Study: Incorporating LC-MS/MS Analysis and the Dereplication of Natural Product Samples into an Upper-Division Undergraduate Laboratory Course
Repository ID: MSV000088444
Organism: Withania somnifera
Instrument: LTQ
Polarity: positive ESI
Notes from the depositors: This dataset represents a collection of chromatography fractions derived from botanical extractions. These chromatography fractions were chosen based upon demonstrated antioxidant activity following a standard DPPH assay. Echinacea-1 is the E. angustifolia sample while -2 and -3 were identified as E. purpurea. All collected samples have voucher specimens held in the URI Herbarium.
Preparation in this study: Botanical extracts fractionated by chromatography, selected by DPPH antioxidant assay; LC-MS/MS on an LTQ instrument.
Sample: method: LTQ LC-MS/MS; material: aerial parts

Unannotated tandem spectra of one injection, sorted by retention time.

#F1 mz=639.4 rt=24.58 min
strong (>30%): 553.4 639.5
medium (5-30%): 287.2 347.3 375.3 391.3 513.4 554.5 567.5
weak (<5%): 199.0 213.1 215.2 243.0 271.2 275.3 317.4 345.5 359.5 376.3 419.4 461.9 507.9 514.4 539.5 550.7 571.2 585.2 610.6

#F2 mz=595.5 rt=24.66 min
strong (>30%): 469.3 509.4 595.5
medium (5-30%): 199.1 215.1 243.1 331.2 375.1 510.4
weak (<5%): 171.1 213.1 214.0 227.2 244.2 257.1 271.1 273.3 287.2 315.4 347.2 363.2 466.9 470.3 495.6 523.4 526.7 537.5 565.3

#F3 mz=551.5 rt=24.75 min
strong (>30%): 425.3 465.3 551.4
medium (5-30%): 199.1 271.2 287.1 303.1 426.3 466.3 479.4
weak (<5%): 170.9 183.9 185.2 213.7 215.1 243.1 259.3 288.2 331.3 375.3 401.0 403.2 435.1 483.6 489.3 493.1 505.4 533.7

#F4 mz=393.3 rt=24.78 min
strong (>30%): 239.1 393.3
medium (5-30%): 133.0 176.9 198.9 243.2 287.2 305.2 349.3 375.4
weak (<5%): 116.9 150.9 155.1 159.0 195.1 197.1 217.0 221.1 237.2 257.1 266.8 277.3 279.3 333.3 335.2 347.1 352.4 357.3

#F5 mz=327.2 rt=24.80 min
strong (>30%): 309.2 327.0
medium (5-30%): 133.0 137.0 152.2 158.8 176.7 191.2 211.0 215.1 221.0 227.2 229.2 232.9 251.0 259.2 267.1 269.0 280.9 283.2 291.3 299.3 306.8 310.4
weak (<5%): 168.1 219.3 239.1 282.4

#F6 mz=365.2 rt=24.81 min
strong (>30%): 243.0 307.2 347.1
medium (5-30%): 196.9 229.8 236.8 247.0 263.2 265.2 277.3 279.0 305.0 309.6 319.4 321.2 365.3
weak (<5%): 169.0 219.0 229.1 235.2 255.1 261.4 293.3 294.2 299.3 310.9 324.0 329.0

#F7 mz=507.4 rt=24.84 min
strong (>30%): 381.3 421.3 507.4
medium (5-30%): 170.8 243.1 259.1 287.2 375.5 382.3 407.4 422.4 449.2
weak (<5%): 154.8 199.2 227.2 230.2 244.2 260.1 289.4 335.4 377.3 391.4 431.1 435.2 436.4 439.0 471.5 489.3

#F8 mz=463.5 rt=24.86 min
strong (>30%): 337.1 377.2 463.4
medium (5-30%): 199.1 215.1 338.2 378.2 403.4 405.4 445.4
weak (<5%): 155.0 155.8 171.0 185.9 216.3 243.0 318.5 321.3 347.3 348.5 361.3 363.5 389.7 391.3 393.5 407.5 426.9 446.3

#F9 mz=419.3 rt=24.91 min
strong (>30%): 293.1
medium (5-30%): 171.0 199.0 294.0 333.3 361.3 401.3 419.5
weak (<5%): 141.0 142.0 154.9 291.1 313.5 345.1 347.2 373.1

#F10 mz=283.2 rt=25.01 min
strong (>30%): 89.0 98.9 132.9 149.3 151.2 159.1 177.1 195.2 202.9 208.9 241.3 247.1 265.1 267.0
medium (5-30%): 95.1 96.8 120.9 157.1 164.9 166.5 184.7 211.2 214.9 223.3 225.2 236.5 239.0 241.9

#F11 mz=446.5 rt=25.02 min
strong (>30%): 430.1
medium (5-30%): 186.0 229.3 274.6 302.0 334.0 341.0 342.0 372.3 375.3 388.4 389.6 411.2 428.2 446.6
weak (<5%): 316.3 318.2 332.3 333.0 373.0 403.5 405.3 407.9 437.6

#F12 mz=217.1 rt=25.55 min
strong (>30%): 217.0
medium (5-30%): 108.9 161.1 175.1 199.0
weak (<5%): 67.0 80.7 94.9 106.9 110.9 117.1 121.0 128.8 133.1 134.8 135.9 143.1 147.0 148.1 157.2 170.9 173.0 176.1 176.9 181.2 187.1 189.2 200.1

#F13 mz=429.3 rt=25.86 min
strong (>30%): 301.1 341.1 429.4
medium (5-30%): 168.9 287.3 317.2
weak (<5%): 189.1 276.4 299.2 325.0 327.3 342.0 358.8 393.3 411.2

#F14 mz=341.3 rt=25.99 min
strong (>30%): 151.0 285.0 297.5 325.1
medium (5-30%): 119.0 124.9 161.9 173.3 179.3 189.2 199.1 201.0 205.1 209.0 217.0 218.7 259.5 272.0 323.5 326.1 341.4

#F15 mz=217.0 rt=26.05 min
strong (>30%): 147.0 161.1 175.1 217.1
medium (5-30%): 95.0 104.7 108.9 117.2 121.0 122.9 129.1 133.1 137.0 154.8 164.0 176.0 177.0 199.2 202.8
weak (<5%): 68.7 109.6 124.2 131.1 134.8 143.0 149.0 151.1 187.1

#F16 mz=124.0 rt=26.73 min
strong (>30%): 82.9 124.0
medium (5-30%): 67.8 81.9 97.0
weak (<5%): 80.1 95.9 102.8 106.8

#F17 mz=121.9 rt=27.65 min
strong (>30%): 122.0
medium (5-30%): 80.9 95.0
weak (<5%): 93.1 103.8 105.5

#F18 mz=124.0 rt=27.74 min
strong (>30%): 82.8 123.9
medium (5-30%): 96.9
weak (<5%): 81.8 83.9 93.0 95.8 105.9 107.0

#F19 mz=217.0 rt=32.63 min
strong (>30%): 80.9 161.0 175.2 217.1
medium (5-30%): 90.9 94.8 108.8 132.9 135.0 147.0 148.8 158.9 173.0 177.3 189.1 199.2
weak (<5%): 104.9 117.0 119.0 129.0 136.8 142.9 157.1 160.0 163.0 173.9 175.9 200.1

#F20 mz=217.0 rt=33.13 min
strong (>30%): 80.7 217.1
medium (5-30%): 90.9 133.0 148.9 161.1 174.0 175.1 176.0 199.0 200.2
weak (<5%): 95.8 128.9 147.1 155.1 158.1 159.0 173.0 178.8 190.2 201.1

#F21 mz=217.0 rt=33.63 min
strong (>30%): 80.8 217.1
medium (5-30%): 90.7 105.3 109.0 132.9 146.9 148.8 161.2 173.0 175.1 176.0 198.9
weak (<5%): 94.7 122.8 147.6 156.9 158.9 189.4

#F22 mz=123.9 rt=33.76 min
strong (>30%): 82.8 124.0
weak (<5%): 67.0 81.0 95.1 96.8 106.9

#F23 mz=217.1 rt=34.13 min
strong (>30%): 80.7 217.0
medium (5-30%): 84.9 90.8 94.9 123.1 129.0 146.9 148.9 160.9 173.0 175.4 176.1 189.1 189.9
weak (<5%): 92.8 101.0 117.0 119.0 130.9 133.1 134.7 135.9 144.9 157.1 174.0 199.1 202.0

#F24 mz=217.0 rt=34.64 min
strong (>30%): 80.8 217.0
medium (5-30%): 90.8 148.8 159.0 161.0 173.0 174.9
weak (<5%): 83.1 83.9 95.0 121.2 128.9 147.4 155.0 163.1 175.9 189.2 194.2 200.1

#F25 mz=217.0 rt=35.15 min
strong (>30%): 80.7 217.0
medium (5-30%): 90.9 106.9 132.8 147.0 148.8 161.0 173.0 175.0 175.8
weak (<5%): 62.9 73.9 94.9 109.1 117.0 118.8 143.2 158.8 164.1 176.8 189.0 198.9 202.1

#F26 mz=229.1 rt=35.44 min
strong (>30%): 160.9 171.0 229.2
medium (5-30%): 88.0 90.8 130.0 131.0 158.8 187.2 187.9 188.9 211.2
weak (<5%): 92.6 136.1 144.0 149.1 157.1 183.1 184.8 206.0 225.8

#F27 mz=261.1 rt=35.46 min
strong (>30%): 261.1
medium (5-30%): 177.2 202.0 242.9
weak (<5%): 80.8 105.1 116.9 122.8 132.9 139.1 163.2 175.7 189.0 193.0 200.9 202.7 203.3 215.1 217.1 219.0 220.1 247.1

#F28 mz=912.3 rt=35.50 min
strong (>30%): 504.0 655.7 861.3 889.0 894.7 912.3
medium (5-30%): 301.0 345.0 431.8 486.5 541.7 543.7 616.3 697.8 755.7 843.8 865.2 874.1 892.2

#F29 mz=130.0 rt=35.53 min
strong (>30%): 73.8 130.0
medium (5-30%): 57.0 85.8
weak (<5%): 87.9 88.8

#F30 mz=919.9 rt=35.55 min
strong (>30%): 715.9 724.9 819.6 848.0 857.9 885.7 902.5 905.8
medium (5-30%): 523.6 671.2 676.4 716.8 725.5 758.7 780.9 781.8 793.4 815.4 820.4 851.6 869.6 883.9 897.0 898.0 899.8 900.7 904.5
weak (<5%): 779.4

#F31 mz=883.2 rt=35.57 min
strong (>30%): 663.7 698.6 730.1 746.8 777.2 785.6 787.9 788.8 792.4 807.7 811.6 817.7 832.0 860.0 861.4 864.0 866.0 868.5
medium (5-30%): 543.0 566.5 683.1 736.7 762.1 779.2 783.6 821.2 837.3 840.8

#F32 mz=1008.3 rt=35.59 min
strong (>30%): 824.6 907.9 942.2 956.6 985.3 988.5 990.7 993.8
medium (5-30%): 654.3 807.7 850.5 872.3 941.2 946.1 959.4 962.4 963.8 965.4 969.3 973.8 978.2 979.3 980.4 987.0 989.5 992.3 1002.5 1008.0

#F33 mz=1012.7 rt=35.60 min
strong (>30%): 730.2 912.8 944.2 967.0 969.8 983.2 989.6 992.7 993.5 996.7 997.8
medium (5-30%): 729.5 784.7 817.1 817.9 862.3 870.9 902.9 912.0 917.6 918.3 934.7 937.6 946.0 983.9 986.1 994.9 1001.2

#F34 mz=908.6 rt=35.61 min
strong (>30%): 714.5 808.5 809.2 891.2 893.4 894.0
medium (5-30%): 341.0 431.3 543.4 699.4 700.4 773.8 793.8 810.7 823.1 829.6 833.9 867.4 870.0 874.2 876.3 878.3 883.9 885.7 886.4 887.1 889.1 902.8

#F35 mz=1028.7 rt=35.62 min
strong (>30%): 927.9 942.9 994.4 999.6 1008.7 1009.4 1011.0 1013.2
medium (5-30%): 736.7 805.4 824.8 834.8 839.7 862.1 878.0 878.9 922.5 928.7 951.2 960.8 977.3 982.9 987.8 998.5 1004.7 1005.8 1014.2 1028.5

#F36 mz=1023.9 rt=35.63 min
strong (>30%): 976.9 981.5 982.6 989.4 991.7 994.3 998.1 1001.0 1003.8 1006.0 1006.7 1008.9 1014.5 1023.6
medium (5-30%): 889.3 891.3 923.2 948.8 951.3 955.6 962.7 980.3 985.0 990.7 995.1 996.2 1004.7 1008.0

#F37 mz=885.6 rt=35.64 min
strong (>30%): 839.5 840.6 870.7 885.4
medium (5-30%): 751.3 780.7 795.7 826.7 828.3 852.7 855.7 856.4 858.6 862.0 865.3 865.9 866.9 867.9 871.6 873.6
weak (<5%): 758.7 760.4 767.8 779.4 788.1 816.9 838.9 845.6

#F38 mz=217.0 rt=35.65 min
strong (>30%): 80.8 217.0
medium (5-30%): 90.8 148.8 158.9

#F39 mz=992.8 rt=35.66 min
strong (>30%): 788.6 796.5 798.5 963.1 973.2 977.8
medium (5-30%): 669.1 806.5 808.5 874.1 891.9 892.6 904.5 924.6 933.2 934.7 945.6 953.1 954.1 963.9 972.6 974.6 977.0 978.4 980.7
weak (<5%): 876.4 919.4 944.9

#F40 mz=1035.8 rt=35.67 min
strong (>30%): 751.8 893.5 936.4 976.1 977.2 986.8 997.0 1005.9 1009.4 1010.1 1015.8 1016.5 1018.3 1020.4
medium (5-30%): 841.6 919.3 932.4 941.0 960.4 966.5 975.4 978.8 991.3 996.0 1003.2 1011.6 1017.3 1021.3

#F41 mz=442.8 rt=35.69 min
strong (>30%): 208.8 374.8
medium (5-30%): 206.7 314.9 316.7 322.8 324.8 326.7 368.9 382.8 384.9
weak (<5%): 198.7 211.0 256.9 258.9 309.4 367.9 369.8 386.9 424.1 442.9

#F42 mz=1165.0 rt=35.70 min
strong (>30%): 1028.3 1096.4
medium (5-30%): 824.5 842.0 902.4 960.2 968.4 970.2 970.9 994.5 1036.1 1036.7 1038.5 1062.4 1064.5 1080.5 1103.6 1106.4 1109.6 1130.4 1144.6 1145.5 1146.7 1149.7 1158.3
weak (<5%): 1026.2 1086.2 1095.8

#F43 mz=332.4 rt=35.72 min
strong (>30%): 240.3
medium (5-30%): 118.9 212.3 214.3 216.9
weak (<5%): 241.3 287.2 314.2 332.3

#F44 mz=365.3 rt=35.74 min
strong (>30%): 347.1
medium (5-30%): 185.0 202.4 226.8 239.0 275.3 296.9 304.2 305.2 365.3
weak (<5%): 162.0 168.3 176.0 203.1 221.0 229.1 236.4 243.2 255.1 292.3 306.3 307.1 319.4 322.3 324.1 329.3 351.3 355.8

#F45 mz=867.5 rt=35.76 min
strong (>30%): 502.8 737.0 780.1 792.8 796.5 817.8 830.5 840.8 847.9 853.1 853.9 867.6
medium (5-30%): 299.9 315.3 453.5 594.8 605.3 628.3 662.4 730.7 788.1 792.1 798.8 799.5 814.7 821.1 848.7 849.9

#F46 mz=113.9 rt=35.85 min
strong (>30%): 93.4
medium (5-30%): 72.8 92.7 101.8 102.4 113.9

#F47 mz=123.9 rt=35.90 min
strong (>30%): 82.8 102.8 124.0
medium (5-30%): 81.0 82.1 105.8
weak (<5%): 96.0 103.5 106.9 108.7 114.9

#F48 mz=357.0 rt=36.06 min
strong (>30%): 269.0
medium (5-30%): 267.0 268.0 286.9 341.0
weak (<5%): 284.9 286.2

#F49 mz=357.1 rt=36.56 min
strong (>30%): 268.9
medium (5-30%): 267.0 268.0 287.0 341.1
weak (<5%): 270.9 284.9 286.1

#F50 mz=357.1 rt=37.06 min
strong (>30%): 268.9
medium (5-30%): 267.0 268.2 287.0 341.1
weak (<5%): 284.8 285.9

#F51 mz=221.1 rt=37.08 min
strong (>30%): 72.9 205.0
medium (5-30%): 165.1 179.1 193.1 203.1 206.1 221.1
weak (<5%): 96.8 109.0 110.8 133.0 134.1 135.1 137.0 147.0 150.9 153.1 163.2 175.0 206.8
